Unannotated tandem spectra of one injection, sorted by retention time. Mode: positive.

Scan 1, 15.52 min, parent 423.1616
mass | Rel. Int.
145.017 | 17
159.043 | 21
163.029 | 20
177.048 | 23
187.029 | 23
189.042 | 71
190.049 | 17
203.062 | 19
207.060 | 31
215.059 | 24
233.073 | 100
247.087 | 22
277.098 | 53
295.202 | 31
320.878 | 24
321.126 | 43
347.147 | 19
357.876 | 23
359.867 | 26
365.152 | 26
370.880 | 19
385.892 | 18

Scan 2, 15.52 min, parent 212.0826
mass | Rel. Int.
97.958 | 22
106.962 | 17
107.964 | 13
115.968 | 17
116.968 | 8
117.042 | 7
124.975 | 34
133.980 | 23
139.051 | 10
142.986 | 12
148.944 | 11
173.927 | 10
175.951 | 13
182.937 | 10
183.080 | 24
189.052 | 10
194.910 | 21
194.954 | 8
195.915 | 9
196.918 | 8
200.952 | 7
212.079 | 100

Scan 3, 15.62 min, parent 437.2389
mass | Rel. Int.
215.894 | 12
262.916 | 8
303.827 | 8
310.912 | 8
314.859 | 12
316.869 | 9
329.913 | 8
336.887 | 9
343.875 | 8
347.986 | 8
356.872 | 8
357.902 | 8
360.843 | 8
363.187 | 9
372.866 | 12
379.901 | 11
380.848 | 18
385.271 | 8
406.252 | 9
414.831 | 10
416.897 | 9
437.232 | 100

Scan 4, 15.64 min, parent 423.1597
mass | Rel. Int.
159.091 | 9
189.045 | 20
228.100 | 14
233.071 | 19
247.085 | 13
251.086 | 11
252.902 | 9
254.863 | 9
259.076 | 12
269.917 | 9
277.091 | 11
280.090 | 9
284.198 | 9
306.880 | 9
321.119 | 16
338.930 | 9
348.854 | 9
368.365 | 9
372.126 | 9
381.868 | 9
391.375 | 10
423.157 | 100

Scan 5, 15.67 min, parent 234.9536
mass | Rel. Int.
115.967 | 9
120.950 | 11
140.918 | 10
146.914 | 12
155.921 | 21
160.913 | 10
164.925 | 14
181.910 | 10
182.921 | 24
182.949 | 10
191.938 | 12
198.931 | 100
199.925 | 15
200.920 | 13
205.911 | 16
208.924 | 20
213.939 | 14
216.940 | 62
217.946 | 14
218.929 | 14
221.923 | 11
233.166 | 11

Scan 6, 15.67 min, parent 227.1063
mass | Rel. Int.
120.951 | 7
138.925 | 6
138.968 | 10
139.050 | 6
148.952 | 7
152.062 | 6
155.922 | 5
156.975 | 10
161.066 | 5
164.932 | 10
165.949 | 6
166.964 | 22
173.931 | 11
182.938 | 16
184.968 | 8
189.040 | 11
191.942 | 11
205.090 | 7
207.050 | 7
207.983 | 7
214.975 | 6
227.106 | 100

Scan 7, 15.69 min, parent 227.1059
mass | Rel. Int.
95.022 | 6
115.008 | 4
126.048 | 9
139.053 | 4
141.968 | 4
145.017 | 11
156.976 | 8
161.068 | 13
163.025 | 5
164.922 | 5
166.918 | 4
166.959 | 9
180.944 | 6
183.078 | 4
184.972 | 11
189.042 | 5
200.952 | 5
205.092 | 6
205.938 | 5
207.054 | 5
214.958 | 7
227.105 | 100

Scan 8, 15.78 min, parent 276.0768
mass | Rel. Int.
180.945 | 15
184.949 | 15
186.914 | 11
198.933 | 71
199.928 | 19
200.934 | 18
212.924 | 14
214.916 | 14
215.895 | 10
216.944 | 96
217.941 | 13
218.937 | 19
234.955 | 100
235.951 | 20
236.947 | 11
239.954 | 17
240.958 | 12
252.965 | 20
253.967 | 9
257.966 | 36
259.962 | 10
276.081 | 25

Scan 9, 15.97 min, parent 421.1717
mass | Rel. Int.
270.884 | 8
275.888 | 9
288.919 | 9
290.902 | 8
294.874 | 9
295.892 | 10
302.871 | 8
305.169 | 8
313.203 | 8
323.868 | 8
329.900 | 9
345.879 | 9
358.869 | 8
359.870 | 8
363.162 | 35
370.169 | 8
371.290 | 9
381.845 | 9
398.467 | 8
401.369 | 8
404.794 | 8
421.168 | 100

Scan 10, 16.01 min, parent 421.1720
mass | Rel. Int.
145.007 | 1
275.106 | 2
305.156 | 21
305.872 | 1
306.159 | 4
319.148 | 3
320.773 | 1
323.857 | 2
326.829 | 1
350.876 | 1
360.022 | 1
363.164 | 58
364.168 | 10
364.229 | 2
365.169 | 2
375.168 | 2
381.847 | 1
383.073 | 1
386.802 | 1
387.835 | 1
389.167 | 1
421.168 | 100

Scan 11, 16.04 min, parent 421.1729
mass | Rel. Int.
301.129 | 1
305.157 | 15
306.161 | 2
319.139 | 1
344.925 | 1
345.149 | 1
363.164 | 64
364.166 | 10
365.170 | 2
375.160 | 1
375.198 | 1
421.169 | 100

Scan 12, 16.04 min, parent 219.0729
mass | Rel. Int.
101.008 | 7
104.024 | 5
117.037 | 18
126.044 | 7
134.946 | 5
139.050 | 20
146.040 | 8
155.920 | 5
159.046 | 11
161.065 | 13
162.936 | 5
168.059 | 22
169.046 | 5
181.062 | 14
182.065 | 5
183.056 | 5
189.050 | 6
190.069 | 47
195.947 | 5
196.071 | 5
214.963 | 5
219.072 | 100

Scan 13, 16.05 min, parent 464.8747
mass | Rel. Int.
146.964 | 49
293.065 | 44
312.882 | 50
320.833 | 54
333.819 | 46
342.852 | 50
350.869 | 49
360.380 | 73
363.105 | 70
367.358 | 47
375.142 | 50
375.854 | 44
396.849 | 79
405.993 | 45
410.834 | 49
423.467 | 52
424.511 | 44
426.832 | 44
432.869 | 46
446.859 | 50
448.163 | 50
464.880 | 100

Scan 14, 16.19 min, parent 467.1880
mass | Rel. Int.
122.002 | 11
145.020 | 7
159.176 | 7
163.038 | 7
189.042 | 9
226.090 | 7
233.070 | 17
233.116 | 7
251.083 | 9
277.088 | 10
278.087 | 7
290.891 | 7
299.906 | 8
330.391 | 7
350.885 | 8
382.028 | 7
387.870 | 7
410.833 | 10
421.812 | 7
433.165 | 7
465.136 | 7
467.184 | 100

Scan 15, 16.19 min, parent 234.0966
mass | Rel. Int.
139.052 | 20
145.019 | 13
146.041 | 10
152.062 | 9
159.039 | 7
161.069 | 17
166.936 | 8
168.052 | 7
173.938 | 6
180.925 | 6
181.062 | 7
183.078 | 13
189.038 | 6
194.955 | 6
205.092 | 26
212.918 | 6
213.933 | 6
214.918 | 8
216.941 | 19
221.923 | 6
230.923 | 7
234.095 | 100

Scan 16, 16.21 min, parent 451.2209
mass | Rel. Int.
349.188 | 1
393.211 | 34
394.213 | 7
395.214 | 1
451.217 | 100

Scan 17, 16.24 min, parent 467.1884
mass | Rel. Int.
159.033 | 9
189.044 | 8
207.059 | 6
215.059 | 7
233.069 | 15
247.092 | 5
259.085 | 5
272.884 | 4
320.150 | 4
321.108 | 4
340.204 | 4
351.387 | 5
360.397 | 4
365.151 | 4
375.327 | 4
383.848 | 4
402.164 | 4
408.854 | 4
409.158 | 5
415.414 | 5
446.848 | 7
467.185 | 100

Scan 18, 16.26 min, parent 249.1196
mass | Rel. Int.
139.056 | 7
145.018 | 18
155.922 | 13
161.065 | 9
163.024 | 8
164.921 | 10
173.932 | 8
182.938 | 9
183.074 | 18
189.041 | 18
191.941 | 9
194.904 | 8
198.927 | 9
200.948 | 9
201.945 | 10
205.095 | 14
207.050 | 7
214.950 | 7
216.941 | 12
227.107 | 9
233.070 | 16
249.119 | 100

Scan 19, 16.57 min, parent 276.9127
mass | Rel. Int.
180.916 | 10
180.949 | 18
181.122 | 9
194.912 | 13
198.932 | 76
199.935 | 26
212.920 | 9
216.883 | 10
216.943 | 100
217.880 | 9
218.930 | 14
228.931 | 12
229.881 | 9
234.954 | 69
235.953 | 23
236.954 | 13
238.939 | 9
239.956 | 14
252.958 | 18
254.067 | 9
257.966 | 36
274.924 | 9

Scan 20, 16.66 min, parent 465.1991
mass | Rel. Int.
263.878 | 2
301.125 | 2
304.339 | 2
305.171 | 2
314.851 | 2
316.845 | 2
330.860 | 2
345.158 | 2
346.840 | 2
349.183 | 25
350.187 | 5
351.189 | 2
351.865 | 2
363.154 | 3
363.196 | 3
370.878 | 2
407.188 | 64
408.191 | 19
409.191 | 5
410.834 | 3
439.477 | 2
465.193 | 100

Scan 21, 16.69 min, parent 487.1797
mass | Rel. Int.
114.035 | 8
314.855 | 22
332.865 | 15
350.878 | 16
352.877 | 11
359.867 | 8
368.888 | 12
374.823 | 17
375.826 | 8
392.833 | 22
410.837 | 25
411.842 | 11
412.834 | 9
428.850 | 29
429.173 | 100
429.831 | 9
430.172 | 24
430.852 | 10
431.175 | 17
446.870 | 26
464.880 | 19
487.175 | 83

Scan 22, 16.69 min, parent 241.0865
mass | Rel. Int.
102.016 | 7
103.043 | 7
113.042 | 7
123.124 | 7
134.942 | 7
137.032 | 7
139.054 | 16
145.013 | 9
146.041 | 12
159.055 | 8
161.068 | 12
166.939 | 7
168.054 | 17
175.939 | 7
181.067 | 12
183.080 | 7
188.930 | 7
190.073 | 12
203.077 | 23
212.083 | 20
217.935 | 8
241.084 | 100

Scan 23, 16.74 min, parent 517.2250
mass | Rel. Int.
107.112 | 8
195.052 | 9
244.904 | 6
349.827 | 6
362.838 | 6
407.755 | 6
413.148 | 6
418.344 | 6
424.364 | 5
445.952 | 6
450.764 | 6
451.520 | 6
457.981 | 7
459.160 | 6
476.810 | 8
480.485 | 6
486.816 | 8
489.502 | 8
498.501 | 14
507.494 | 6
513.301 | 6
517.219 | 100

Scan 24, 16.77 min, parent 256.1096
mass | Rel. Int.
137.040 | 11
140.917 | 8
146.038 | 10
161.067 | 15
183.079 | 11
198.929 | 46
199.931 | 10
203.058 | 8
203.919 | 13
205.093 | 27
214.917 | 8
216.943 | 25
221.930 | 17
227.104 | 11
230.933 | 11
231.936 | 12
232.929 | 12
234.952 | 22
236.949 | 21
239.953 | 10
240.935 | 13
256.107 | 100

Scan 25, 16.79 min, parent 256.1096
mass | Rel. Int.
130.049 | 8
139.051 | 15
145.017 | 13
146.043 | 11
152.058 | 12
161.066 | 30
177.044 | 8
183.078 | 19
189.044 | 12
194.908 | 8
198.930 | 31
199.931 | 12
205.092 | 22
212.924 | 10
216.941 | 27
217.945 | 15
227.103 | 15
230.929 | 12
232.926 | 9
233.075 | 12
234.952 | 20
256.110 | 100

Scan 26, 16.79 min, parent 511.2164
mass | Rel. Int.
189.038 | 9
233.070 | 7
321.132 | 10
366.140 | 6
397.166 | 8
401.102 | 7
402.174 | 7
409.180 | 7
410.188 | 7
412.227 | 7
413.374 | 6
431.904 | 6
441.333 | 7
447.822 | 9
449.921 | 7
453.193 | 8
474.824 | 7
484.070 | 7
492.831 | 7
509.145 | 9
509.174 | 9
511.213 | 100

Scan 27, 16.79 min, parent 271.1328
mass | Rel. Int.
52.005 | 7
132.060 | 6
139.048 | 8
140.908 | 11
141.069 | 6
161.075 | 6
163.029 | 7
173.926 | 7
183.072 | 8
183.905 | 6
189.045 | 9
194.915 | 10
205.096 | 11
214.922 | 13
218.106 | 7
227.118 | 7
233.071 | 7
249.120 | 11
251.079 | 8
260.915 | 12
262.918 | 7
271.132 | 100

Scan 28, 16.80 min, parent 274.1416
mass | Rel. Int.
134.942 | 9
158.926 | 10
179.915 | 14
180.949 | 19
185.914 | 11
194.907 | 7
196.939 | 7
198.934 | 59
199.931 | 11
216.943 | 67
233.897 | 10
234.953 | 100
244.926 | 8
248.943 | 8
250.917 | 8
252.965 | 19
254.920 | 9
257.969 | 32
258.928 | 10
271.134 | 8
272.137 | 19
274.139 | 38

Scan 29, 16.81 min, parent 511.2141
mass | Rel. Int.
163.025 | 6
189.049 | 7
233.067 | 16
247.094 | 8
264.121 | 5
277.090 | 7
316.175 | 6
357.853 | 6
358.888 | 6
367.839 | 6
399.845 | 5
409.159 | 6
424.853 | 7
432.251 | 6
436.502 | 5
447.835 | 6
453.131 | 6
453.185 | 6
454.818 | 9
457.351 | 7
464.158 | 5
511.212 | 100

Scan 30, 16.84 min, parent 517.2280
mass | Rel. Int.
120.078 | 7
170.059 | 5
199.178 | 5
252.112 | 7
254.885 | 4
280.829 | 4
292.907 | 4
296.187 | 4
343.810 | 5
400.808 | 4
404.882 | 4
410.840 | 4
422.911 | 8
432.243 | 4
438.811 | 4
477.240 | 4
478.383 | 4
498.494 | 4
503.318 | 10
507.492 | 5
515.181 | 5
517.222 | 100

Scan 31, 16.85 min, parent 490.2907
mass | Rel. Int.
297.868 | 34
369.156 | 33
374.808 | 32
381.818 | 34
392.838 | 86
393.860 | 51
396.818 | 34
396.879 | 37
410.832 | 40
414.843 | 36
422.907 | 34
428.848 | 82
429.847 | 35
435.735 | 40
437.232 | 91
446.863 | 100
447.847 | 56
464.865 | 92
474.356 | 41
482.870 | 33
487.166 | 67
488.182 | 33

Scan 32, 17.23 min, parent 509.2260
mass | Rel. Int.
250.020 | 4
285.267 | 5
301.160 | 4
319.141 | 4
383.844 | 4
393.201 | 6
407.763 | 4
409.467 | 4
423.885 | 4
431.119 | 4
440.833 | 4
450.540 | 4
451.214 | 27
452.208 | 7
452.216 | 10
454.380 | 4
456.831 | 4
460.042 | 4
480.145 | 4
489.311 | 4
492.852 | 4
509.222 | 100

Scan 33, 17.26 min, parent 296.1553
mass | Rel. Int.
179.933 | 5
194.904 | 7
204.934 | 6
214.241 | 5
214.916 | 14
216.950 | 6
221.131 | 5
225.886 | 5
232.931 | 6
248.927 | 5
251.916 | 7
257.248 | 9
260.910 | 8
269.924 | 5
273.913 | 5
275.144 | 5
280.912 | 5
286.137 | 5
287.882 | 5
287.990 | 5
294.145 | 9
296.155 | 100

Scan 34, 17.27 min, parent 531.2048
mass | Rel. Int.
167.032 | 7
216.005 | 8
313.385 | 8
322.848 | 8
323.858 | 6
324.853 | 8
414.190 | 7
420.347 | 9
425.913 | 11
443.156 | 7
452.773 | 8
468.812 | 6
473.193 | 29
474.202 | 16
475.804 | 11
488.819 | 10
490.818 | 7
492.833 | 9
507.816 | 15
511.027 | 7
513.958 | 8
531.203 | 100

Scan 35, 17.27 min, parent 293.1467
mass | Rel. Int.
137.946 | 5
139.057 | 7
161.067 | 5
174.071 | 8
183.078 | 5
207.916 | 5
216.903 | 5
221.911 | 8
224.906 | 5
226.927 | 5
227.108 | 5
233.076 | 8
239.098 | 6
242.897 | 5
249.126 | 8
266.874 | 5
269.929 | 5
271.129 | 9
276.893 | 5
277.094 | 6
290.884 | 5
293.145 | 100

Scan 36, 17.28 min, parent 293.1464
mass | Rel. Int.
145.021 | 9
156.947 | 9
161.063 | 8
183.076 | 7
189.039 | 9
196.085 | 8
207.045 | 8
217.061 | 10
218.100 | 18
221.927 | 12
225.889 | 8
227.106 | 14
240.115 | 9
249.116 | 12
258.914 | 9
269.247 | 8
270.901 | 7
271.126 | 27
276.907 | 10
277.095 | 7
291.097 | 10
293.144 | 100

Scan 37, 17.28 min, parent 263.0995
mass | Rel. Int.
116.099 | 18
133.977 | 20
146.041 | 22
168.055 | 20
181.066 | 42
183.074 | 24
189.037 | 18
198.935 | 18
202.949 | 19
203.078 | 39
203.923 | 22
207.054 | 20
212.077 | 48
212.917 | 39
221.921 | 18
225.086 | 100
226.932 | 28
234.094 | 25
240.092 | 47
244.938 | 22
245.952 | 28
250.080 | 19

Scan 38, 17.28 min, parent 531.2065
mass | Rel. Int.
301.067 | 8
345.405 | 10
379.114 | 9
385.895 | 10
389.273 | 9
392.091 | 8
406.138 | 8
410.134 | 9
419.854 | 11
456.834 | 8
470.796 | 10
473.201 | 47
474.211 | 13
474.451 | 8
475.759 | 8
476.816 | 8
488.807 | 11
491.503 | 9
511.188 | 8
517.265 | 10
524.832 | 10
531.204 | 100

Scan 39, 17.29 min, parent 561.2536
mass | Rel. Int.
173.064 | 6
208.943 | 6
344.202 | 6
349.885 | 7
375.211 | 6
389.391 | 6
389.866 | 6
408.658 | 8
409.861 | 6
428.850 | 6
443.843 | 9
453.787 | 7
454.155 | 6
459.198 | 9
481.496 | 6
486.250 | 6
487.781 | 7
511.806 | 7
515.790 | 6
525.849 | 7
533.251 | 6
561.249 | 100

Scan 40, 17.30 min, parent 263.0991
mass | Rel. Int.
115.005 | 7
130.055 | 4
137.035 | 7
139.052 | 8
146.040 | 7
147.043 | 5
152.056 | 6
159.031 | 9
159.052 | 4
161.066 | 11
168.059 | 6
183.071 | 10
203.075 | 11
207.059 | 7
212.079 | 10
222.977 | 5
225.092 | 11
233.079 | 6
234.099 | 7
240.095 | 6
244.933 | 10
263.096 | 100

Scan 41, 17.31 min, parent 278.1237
mass | Rel. Int.
134.946 | 9
139.048 | 11
146.038 | 14
159.048 | 11
161.063 | 26
183.077 | 10
198.934 | 37
200.924 | 10
203.066 | 10
205.094 | 9
216.941 | 39
218.939 | 9
227.104 | 10
233.068 | 9
234.902 | 9
234.951 | 40
235.956 | 9
236.948 | 18
244.938 | 8
257.969 | 13
258.944 | 8
278.121 | 100

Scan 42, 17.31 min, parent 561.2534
mass | Rel. Int.
129.097 | 4
171.108 | 5
177.112 | 6
274.894 | 5
342.841 | 5
381.122 | 6
383.221 | 5
389.854 | 5
400.310 | 5
442.361 | 5
442.822 | 6
453.486 | 6
480.267 | 5
489.165 | 6
509.426 | 5
514.815 | 5
529.457 | 5
547.342 | 11
548.327 | 8
558.244 | 5
559.345 | 5
561.252 | 100

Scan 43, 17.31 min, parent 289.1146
mass | Rel. Int.
103.981 | 8
145.023 | 5
163.021 | 5
183.899 | 7
189.048 | 8
191.938 | 5
211.960 | 6
212.937 | 6
219.924 | 7
227.880 | 4
229.901 | 6
233.067 | 17
246.913 | 7
246.946 | 6
247.084 | 4
251.093 | 4
251.905 | 5
261.938 | 4
277.098 | 8
286.212 | 6
289.113 | 100

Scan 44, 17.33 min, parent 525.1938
mass | Rel. Int.
277.108 | 10
321.122 | 8
321.154 | 7
344.895 | 8
365.135 | 11
366.893 | 8
372.838 | 7
374.810 | 7
392.839 | 8
399.057 | 7
409.961 | 8
428.349 | 8
428.855 | 8
435.439 | 8
452.813 | 8
454.833 | 8
455.821 | 7
456.821 | 8
459.824 | 8
467.172 | 18
474.822 | 8
525.187 | 100

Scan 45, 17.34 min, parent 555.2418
mass | Rel. Int.
189.049 | 6
203.055 | 6
233.073 | 19
263.910 | 7
277.085 | 10
321.117 | 11
361.774 | 7
365.155 | 7
388.814 | 9
410.859 | 8
414.887 | 7
422.126 | 7
440.811 | 7
442.340 | 8
450.346 | 6
459.858 | 7
466.834 | 7
470.787 | 7
516.332 | 9
526.583 | 7
553.183 | 28
555.239 | 100

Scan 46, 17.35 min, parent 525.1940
mass | Rel. Int.
145.023 | 16
160.039 | 9
177.038 | 10
221.066 | 12
247.093 | 20
277.114 | 10
385.872 | 10
392.835 | 12
405.145 | 9
423.175 | 13
436.456 | 12
438.816 | 10
439.735 | 9
460.511 | 10
464.110 | 10
467.177 | 29
468.185 | 13
474.195 | 10
474.818 | 11
481.183 | 23
492.830 | 12
525.190 | 100

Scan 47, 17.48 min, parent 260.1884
mass | Rel. Int.
106.964 | 12
115.963 | 7
125.977 | 7
133.980 | 8
134.943 | 10
163.960 | 9
176.925 | 9
194.914 | 19
198.931 | 68
199.931 | 12
200.925 | 10
201.112 | 13
204.931 | 7
208.925 | 12
212.925 | 15
216.939 | 41
217.940 | 10
218.940 | 8
234.952 | 26
236.938 | 10
258.267 | 8
260.187 | 100

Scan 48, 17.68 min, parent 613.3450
mass | Rel. Int.
116.059 | 2
304.873 | 2
348.857 | 2
367.129 | 2
370.237 | 2
390.388 | 2
434.001 | 2
437.848 | 2
447.717 | 2
483.444 | 2
494.884 | 2
496.806 | 2
498.328 | 2
505.770 | 2
526.323 | 2
534.746 | 2
535.741 | 2
542.722 | 2
555.402 | 2
566.292 | 2
572.088 | 2
613.339 | 100

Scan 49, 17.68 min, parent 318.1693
mass | Rel. Int.
249.903 | 75
250.234 | 47
251.915 | 100
258.910 | 55
260.909 | 42
262.915 | 43
263.891 | 50
269.919 | 39
270.929 | 50
279.882 | 39
290.879 | 42
297.909 | 44
299.891 | 47
303.161 | 43
313.349 | 47
315.154 | 43
315.708 | 34
316.169 | 40
316.664 | 43

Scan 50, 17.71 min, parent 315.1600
mass | Rel. Int.
184.979 | 14
186.917 | 11
189.035 | 14
189.044 | 13
202.083 | 11
218.100 | 12
230.891 | 11
233.068 | 20
263.884 | 13
271.122 | 11
271.145 | 21
271.905 | 12
272.908 | 13
276.902 | 32
292.256 | 11
293.141 | 14
294.920 | 21
295.914 | 20
301.898 | 11
303.116 | 11
313.134 | 12
315.157 | 100

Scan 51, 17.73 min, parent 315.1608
mass | Rel. Int.
145.016 | 8
189.046 | 8
205.090 | 6
213.901 | 6
218.098 | 9
232.856 | 6
233.066 | 11
240.114 | 6
249.888 | 6
252.876 | 6
258.904 | 6
263.911 | 6
270.105 | 6
276.912 | 28
277.902 | 7
284.883 | 6
290.900 | 7
293.138 | 11
294.916 | 24
300.905 | 6
312.935 | 9
315.157 | 100

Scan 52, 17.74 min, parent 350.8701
mass | Rel. Int.
145.018 | 13
204.933 | 9
233.070 | 17
245.874 | 9
251.085 | 11
260.922 | 10
270.955 | 9
273.892 | 13
276.752 | 11
276.855 | 8
281.900 | 8
284.869 | 12
299.902 | 9
318.159 | 22
324.228 | 9
325.881 | 10
326.147 | 100
326.652 | 25
327.157 | 10
330.375 | 11
334.897 | 9
347.133 | 10

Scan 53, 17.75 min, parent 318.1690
mass | Rel. Int.
95.097 | 1
154.054 | 1
187.897 | 1
194.905 | 1
223.930 | 1
224.872 | 1
224.926 | 1
229.134 | 1
230.928 | 1
231.892 | 1
249.907 | 1
253.905 | 1
258.902 | 1
263.236 | 2
272.885 | 1
287.883 | 1
290.898 | 1
307.138 | 2
315.164 | 1
315.666 | 2
316.159 | 3
318.168 | 100

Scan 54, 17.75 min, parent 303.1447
mass | Rel. Int.
212.923 | 7
213.942 | 8
221.948 | 9
242.901 | 7
245.905 | 12
249.895 | 8
251.914 | 9
256.925 | 9
259.912 | 7
259.934 | 8
261.946 | 9
262.121 | 8
263.875 | 9
281.890 | 8
281.913 | 7
286.917 | 8
286.984 | 7
287.913 | 9
292.900 | 8
299.896 | 7
301.136 | 12
303.144 | 100

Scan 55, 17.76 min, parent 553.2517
mass | Rel. Int.
137.030 | 8
170.150 | 8
192.873 | 9
231.092 | 7
260.101 | 8
283.099 | 7
353.657 | 8
388.168 | 8
420.099 | 8
428.875 | 7
437.229 | 7
451.242 | 7
464.814 | 9
475.812 | 9
495.244 | 21
497.482 | 6
506.120 | 7
511.726 | 8
512.765 | 8
513.774 | 7
520.786 | 6
553.250 | 100

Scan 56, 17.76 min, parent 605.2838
mass | Rel. Int.
173.014 | 10
230.075 | 8
243.126 | 6
341.757 | 10
343.174 | 6
360.377 | 9
411.840 | 9
414.786 | 9
424.815 | 8
452.141 | 9
465.740 | 10
468.819 | 8
487.294 | 9
495.584 | 9
509.121 | 10
522.753 | 6
530.436 | 9
541.768 | 8
549.403 | 8
576.377 | 8
600.309 | 7
605.280 | 100

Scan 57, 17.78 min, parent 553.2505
mass | Rel. Int.
361.657 | 2
374.122 | 3
396.393 | 3
424.158 | 3
429.865 | 2
437.235 | 3
440.836 | 4
447.808 | 2
449.817 | 2
451.173 | 3
451.204 | 2
452.974 | 3
453.223 | 2
461.241 | 2
475.790 | 3
480.458 | 3
495.239 | 26
496.257 | 9
496.784 | 2
497.250 | 4
501.465 | 3
553.248 | 100

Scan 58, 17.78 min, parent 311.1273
mass | Rel. Int.
233.069 | 9
233.894 | 8
244.935 | 7
251.911 | 9
258.912 | 7
260.919 | 16
265.904 | 6
268.921 | 6
269.917 | 9
271.902 | 8
272.885 | 11
276.912 | 17
281.886 | 15
286.923 | 8
286.964 | 8
287.258 | 6
290.898 | 8
294.913 | 19
299.899 | 7
303.111 | 7
306.229 | 6
311.125 | 100

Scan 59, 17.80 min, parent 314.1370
mass | Rel. Int.
183.016 | 9
198.051 | 10
218.096 | 9
231.896 | 9
233.074 | 12
234.898 | 8
243.127 | 8
251.087 | 14
264.877 | 8
271.117 | 9
272.884 | 11
276.907 | 23
277.093 | 11
290.228 | 8
290.902 | 14
291.883 | 9
293.149 | 10
300.943 | 10
311.128 | 14
312.110 | 14
312.135 | 15
314.133 | 100

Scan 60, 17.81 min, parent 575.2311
mass | Rel. Int.
245.075 | 7
267.114 | 6
271.080 | 6
284.881 | 8
308.819 | 6
370.160 | 7
378.661 | 7
399.367 | 7
410.847 | 8
436.688 | 7
460.818 | 7
464.834 | 7
467.831 | 7
480.994 | 7
484.191 | 7
500.108 | 7
510.031 | 6
517.222 | 44
517.425 | 8
518.213 | 16
519.216 | 7
575.232 | 100

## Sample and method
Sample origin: Homo sapiens
MS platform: maXis
Study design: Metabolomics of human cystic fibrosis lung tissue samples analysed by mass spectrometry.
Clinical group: cystic fibrosis
Material: lung tissue
Method: maXis instrument
Title: CysticFibrosis LungTissue
Tags: Cysticn Fibrosis, lung
MassIVE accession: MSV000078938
